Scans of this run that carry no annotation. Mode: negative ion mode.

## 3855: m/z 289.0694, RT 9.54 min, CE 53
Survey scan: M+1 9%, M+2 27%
```
53.0404	77
66.0215	70
98.0304	74
240.8204	86
244.7497	82
274.7167	89
281.9474	100
```

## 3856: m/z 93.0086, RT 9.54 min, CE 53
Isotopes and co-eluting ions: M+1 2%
```
53.0430	68
60.0833	71
67.9097	94
69.9592	73
73.0129	68
80.9549	79
88.0154	79
88.9281	68
91.0108	74
93.0096	100
```

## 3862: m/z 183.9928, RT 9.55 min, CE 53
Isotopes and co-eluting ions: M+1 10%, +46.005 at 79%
```
68.9959	100
69.9994	40
74.8976	12
90.8992	13
91.9926	21
105.1191	12
```

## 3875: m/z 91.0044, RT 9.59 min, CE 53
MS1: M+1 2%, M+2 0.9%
```
50.8026	92
57.6796	78
58.3673	100
60.2520	75
69.2424	88
73.4416	83
73.5355	82
76.9794	80
77.1400	91
88.9140	92
```

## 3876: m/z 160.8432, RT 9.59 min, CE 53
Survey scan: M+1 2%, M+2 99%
```
91.9898	4
92.9643	1
148.8084	1
160.8434	100
```

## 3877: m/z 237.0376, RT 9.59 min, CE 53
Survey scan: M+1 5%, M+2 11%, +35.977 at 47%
```
56.0540	32
58.0298	46
58.9961	68
76.9528	57
91.9889	30
92.9845	38
116.0187	41
143.0478	100
172.9056	35
210.8753	37
```

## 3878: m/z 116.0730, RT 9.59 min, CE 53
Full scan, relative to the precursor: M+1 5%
```
50.5780	7
65.5846	9
69.7561	9
70.1059	11
104.5709	9
116.0732	100
```

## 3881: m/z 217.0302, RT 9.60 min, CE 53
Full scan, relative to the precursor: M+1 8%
```
63.0585	74
81.8972	66
91.9917	100
154.0779	74
```

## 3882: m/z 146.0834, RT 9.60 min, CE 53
```
52.1687	48
52.2243	54
57.0345	89
57.5698	53
73.5424	60
91.5924	65
91.9918	88
114.2778	62
130.2514	54
133.4051	64
146.0841	100
```

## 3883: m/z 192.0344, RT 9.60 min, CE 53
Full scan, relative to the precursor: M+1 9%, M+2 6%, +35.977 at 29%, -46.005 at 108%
```
80.5473	81
106.5515	100
165.4217	95
```

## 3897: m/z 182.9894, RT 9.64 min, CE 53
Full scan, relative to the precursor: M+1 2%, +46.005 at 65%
```
68.9958	100
112.9871	24
```

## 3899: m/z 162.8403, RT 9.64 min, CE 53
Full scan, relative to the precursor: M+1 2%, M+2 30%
```
54.2250	3
55.3780	3
55.6968	3
67.1738	3
70.9450	3
87.8068	4
91.9928	4
92.2370	4
100.3458	4
162.8407	100
```

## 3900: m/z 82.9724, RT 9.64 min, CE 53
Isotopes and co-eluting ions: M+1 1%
```
51.1960	7
53.1287	8
64.3266	7
66.9593	100
```

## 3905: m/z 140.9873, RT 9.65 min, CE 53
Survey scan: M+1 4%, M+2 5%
```
78.8892	72
85.0233	85
91.9897	100
91.9947	72
112.8509	64
```

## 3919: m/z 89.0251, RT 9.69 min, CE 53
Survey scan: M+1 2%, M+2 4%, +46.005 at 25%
```
57.2940	1
59.2907	1
59.3999	1
60.6644	2
63.5036	1
71.0140	2
87.0094	4
87.3423	2
89.0251	100
```

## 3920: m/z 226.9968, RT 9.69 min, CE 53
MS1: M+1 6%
```
59.0139	65
71.0140	57
99.0093	47
112.9895	100
```

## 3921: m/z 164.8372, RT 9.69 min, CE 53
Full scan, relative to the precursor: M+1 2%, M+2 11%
```
53.4151	5
58.7979	5
60.6713	6
69.1395	6
77.4226	7
79.9576	8
88.4820	6
91.9892	7
139.7463	6
164.8372	100
```

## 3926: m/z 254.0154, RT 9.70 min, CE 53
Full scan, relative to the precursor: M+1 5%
```
61.9883	100
66.0313	5
83.8875	6
91.9899	16
91.9948	6
167.1973	5
```

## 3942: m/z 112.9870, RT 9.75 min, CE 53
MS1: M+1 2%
```
68.9958	100
72.1168	1
80.1583	1
83.6912	1
112.9872	4
```

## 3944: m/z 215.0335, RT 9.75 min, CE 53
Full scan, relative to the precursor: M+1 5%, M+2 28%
```
53.8726	73
56.1302	79
60.1484	68
62.6681	73
66.9129	71
68.9815	80
69.8242	80
70.1157	78
91.9924	100
96.2761	83
182.2715	92
```

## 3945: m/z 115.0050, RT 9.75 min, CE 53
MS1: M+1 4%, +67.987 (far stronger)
```
50.0482	36
52.5557	36
61.7073	40
71.0141	100
71.2111	44
77.6991	43
100.2278	43
101.3514	46
104.5284	44
```

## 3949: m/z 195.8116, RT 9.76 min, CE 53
```
58.8183	14
64.6592	13
70.8263	14
77.3047	14
79.3906	13
150.6804	14
159.9829	14
160.8436	100
195.8114	33
```

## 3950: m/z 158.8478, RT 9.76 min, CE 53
```
56.0801	36
80.0227	37
91.9929	51
122.9481	39
130.1205	45
158.8479	100
```

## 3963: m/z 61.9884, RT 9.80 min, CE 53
```
61.9884	100
```

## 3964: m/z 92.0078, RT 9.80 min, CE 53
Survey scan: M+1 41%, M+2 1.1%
```
53.0978	100
61.2195	91
```

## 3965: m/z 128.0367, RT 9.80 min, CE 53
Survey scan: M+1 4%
```
53.7463	5
55.1171	5
63.7173	5
66.5340	6
106.1867	6
113.7810	6
116.8874	6
128.0368	100
```

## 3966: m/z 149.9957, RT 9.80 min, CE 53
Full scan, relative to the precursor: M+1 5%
```
50.9811	6
58.0296	17
63.9624	100
64.9703	7
84.0573	6
91.9895	11
105.9442	7
107.9636	7
142.9681	7
149.9960	12
```

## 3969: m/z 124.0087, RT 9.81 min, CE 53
```
51.9404	2
79.9578	39
80.9656	100
91.9893	4
124.0086	12
```

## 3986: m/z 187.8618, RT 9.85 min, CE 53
```
61.9883	87
91.9911	51
99.9269	100
141.8695	54
```

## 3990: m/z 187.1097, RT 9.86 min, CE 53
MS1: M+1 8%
```
88.0411	23
115.8384	20
115.8820	19
124.8733	18
157.0026	22
187.1095	100
```

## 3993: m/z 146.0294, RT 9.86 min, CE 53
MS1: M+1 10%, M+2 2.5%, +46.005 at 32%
```
57.2283	64
67.9188	77
91.9921	100
125.1693	71
126.5410	73
141.6348	76
```

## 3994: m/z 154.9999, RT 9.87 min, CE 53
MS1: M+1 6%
```
53.0215	38
55.0189	100
91.9902	59
154.9996	54
```

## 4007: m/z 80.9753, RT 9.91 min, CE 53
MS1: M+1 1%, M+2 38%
```
57.7051	100
69.5660	88
```

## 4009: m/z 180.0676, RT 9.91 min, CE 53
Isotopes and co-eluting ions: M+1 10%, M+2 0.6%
```
72.0096	57
91.9892	25
94.0390	45
119.0518	21
120.0555	87
164.0448	100
```

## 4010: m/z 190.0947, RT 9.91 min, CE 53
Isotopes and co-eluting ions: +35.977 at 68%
```
56.0298	13
75.0131	29
91.9872	15
91.9925	54
99.0558	27
127.0787	45
172.0712	34
190.0956	100
```

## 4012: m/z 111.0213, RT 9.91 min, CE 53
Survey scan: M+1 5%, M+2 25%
```
56.0532	8
91.9898	18
91.9948	10
111.0215	100
```

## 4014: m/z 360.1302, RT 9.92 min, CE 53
```
50.9724	32
59.0138	45
72.0093	64
91.9918	58
93.0353	49
98.0527	46
119.0003	40
163.0408	57
180.0680	100
221.9426	45
356.0006	42
```

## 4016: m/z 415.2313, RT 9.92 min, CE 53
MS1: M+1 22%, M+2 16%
```
55.9232	18
73.0413	41
76.8988	19
91.9888	47
131.0842	71
200.1782	33
257.1993	55
302.8445	22
317.2083	23
415.2301	100
```

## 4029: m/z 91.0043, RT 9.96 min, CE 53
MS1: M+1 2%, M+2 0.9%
```
52.3743	92
56.1790	92
60.1701	86
60.3141	100
61.6782	97
67.0779	83
73.4130	88
75.6714	81
85.4010	91
```

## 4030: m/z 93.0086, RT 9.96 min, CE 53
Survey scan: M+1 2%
```
64.0068	47
65.0146	71
93.0104	100
```

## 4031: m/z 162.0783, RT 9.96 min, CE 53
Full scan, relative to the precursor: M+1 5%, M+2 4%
```
58.8493	33
73.5009	40
79.3081	35
91.9913	100
122.1929	42
142.3261	38
```

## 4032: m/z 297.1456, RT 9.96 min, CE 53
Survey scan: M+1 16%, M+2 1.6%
```
72.0094	23
79.9578	24
91.9906	11
93.0356	33
96.9612	16
119.0516	42
135.1697	8
163.0415	38
180.0679	100
195.0924	10
```

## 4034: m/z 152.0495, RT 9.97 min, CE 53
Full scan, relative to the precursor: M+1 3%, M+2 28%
```
52.0501	72
61.3640	69
64.6741	78
86.5099	80
91.9905	100
102.1745	81
109.7780	93
122.5209	82
```

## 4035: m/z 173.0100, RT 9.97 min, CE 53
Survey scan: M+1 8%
```
61.9524	20
63.0350	21
87.0095	100
91.9879	49
91.9935	40
115.0048	41
158.8616	21
```

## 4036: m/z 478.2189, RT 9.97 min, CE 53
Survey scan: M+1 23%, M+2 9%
```
72.0095	24
91.9916	38
93.0355	28
119.0518	40
136.9933	16
163.0414	24
180.0681	100
198.8127	21
224.8277	19
370.2408	19
```

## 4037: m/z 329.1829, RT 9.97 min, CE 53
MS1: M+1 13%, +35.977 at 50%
```
53.9717	43
88.0411	95
91.9915	52
94.0137	43
103.0038	45
168.1418	51
329.1843	100
```

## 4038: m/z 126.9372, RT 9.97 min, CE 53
```
51.3145	22
58.2901	21
59.4328	26
60.4070	22
61.1738	19
82.9467	100
91.9937	31
98.0664	23
```

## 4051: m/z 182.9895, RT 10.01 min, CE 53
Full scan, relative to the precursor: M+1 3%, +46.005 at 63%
```
68.9959	100
112.9872	22
```

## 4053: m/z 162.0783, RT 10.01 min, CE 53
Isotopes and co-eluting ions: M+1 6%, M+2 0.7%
```
61.8806	63
91.9931	100
128.3536	77
134.4863	83
136.6749	79
```

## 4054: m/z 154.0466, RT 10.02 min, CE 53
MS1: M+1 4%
```
51.4060	50
67.1343	60
77.5051	58
81.6868	61
91.9907	100
96.4680	67
114.9658	68
```

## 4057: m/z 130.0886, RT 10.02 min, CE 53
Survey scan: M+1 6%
```
58.7707	49
61.5485	43
65.8001	49
72.3341	49
72.5134	46
86.7104	52
90.2620	46
91.9911	100
130.0892	94
```

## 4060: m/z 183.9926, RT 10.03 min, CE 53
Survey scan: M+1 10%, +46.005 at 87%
```
59.8911	24
60.0748	28
68.9960	100
69.9992	40
91.9938	28
```

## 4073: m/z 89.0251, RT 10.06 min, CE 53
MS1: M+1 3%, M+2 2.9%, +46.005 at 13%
```
57.3546	1
71.0140	3
71.2339	1
78.2476	1
87.0097	3
89.0251	100
```

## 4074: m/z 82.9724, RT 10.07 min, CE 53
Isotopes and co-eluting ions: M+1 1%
```
51.7634	76
53.5081	88
57.8201	85
66.9593	100
67.7615	85
78.8434	100
```

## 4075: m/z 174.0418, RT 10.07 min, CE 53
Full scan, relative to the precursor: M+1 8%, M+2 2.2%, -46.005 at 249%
```
86.0255	62
91.9903	18
114.0210	100
174.0421	25
```

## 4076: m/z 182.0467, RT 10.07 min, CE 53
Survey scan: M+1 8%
```
77.9923	76
83.8838	93
91.9929	94
162.0480	100
```

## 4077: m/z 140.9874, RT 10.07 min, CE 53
```
57.9381	49
77.3900	42
91.9907	100
99.7439	47
111.4830	50
126.7936	43
```

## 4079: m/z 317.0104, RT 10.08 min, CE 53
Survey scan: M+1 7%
```
71.0143	100
81.9942	46
131.9462	54
198.0481	49
220.0817	52
```

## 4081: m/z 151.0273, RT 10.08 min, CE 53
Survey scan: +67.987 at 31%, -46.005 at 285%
```
59.9278	42
70.2261	46
79.2560	50
83.1307	50
91.9899	51
93.7569	48
108.3554	50
133.3974	51
139.6348	63
151.0274	100
```

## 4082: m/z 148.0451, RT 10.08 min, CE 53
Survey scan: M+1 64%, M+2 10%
```
61.2205	88
76.1825	88
80.4268	81
91.9926	100
107.7341	86
111.6029	97
123.2625	81
126.2428	82
135.0163	76
```

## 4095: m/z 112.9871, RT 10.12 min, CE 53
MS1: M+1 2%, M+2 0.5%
```
68.9959	100
91.9891	2
91.9941	2
112.9876	3
```

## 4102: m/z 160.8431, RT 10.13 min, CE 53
```
51.6057	24
52.1750	27
54.0393	25
91.9931	35
160.8431	100
```

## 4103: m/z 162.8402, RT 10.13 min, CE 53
```
88.0329	52
91.9893	90
144.0997	54
162.8404	100
```

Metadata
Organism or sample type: Mus musculus
Acquired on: Thermo Q Exactive Orbitrap
Time: 4 h after injection
Treatment: vehicle (saline)
Material: duodenum intestinal content
Sample: sample source: Intestinal content; chromatography: HILIC; Merck SeQuant ZIC-HILIC (150 x 2.1 mm, 5 µm); treatment group: Vehicle
Dataset: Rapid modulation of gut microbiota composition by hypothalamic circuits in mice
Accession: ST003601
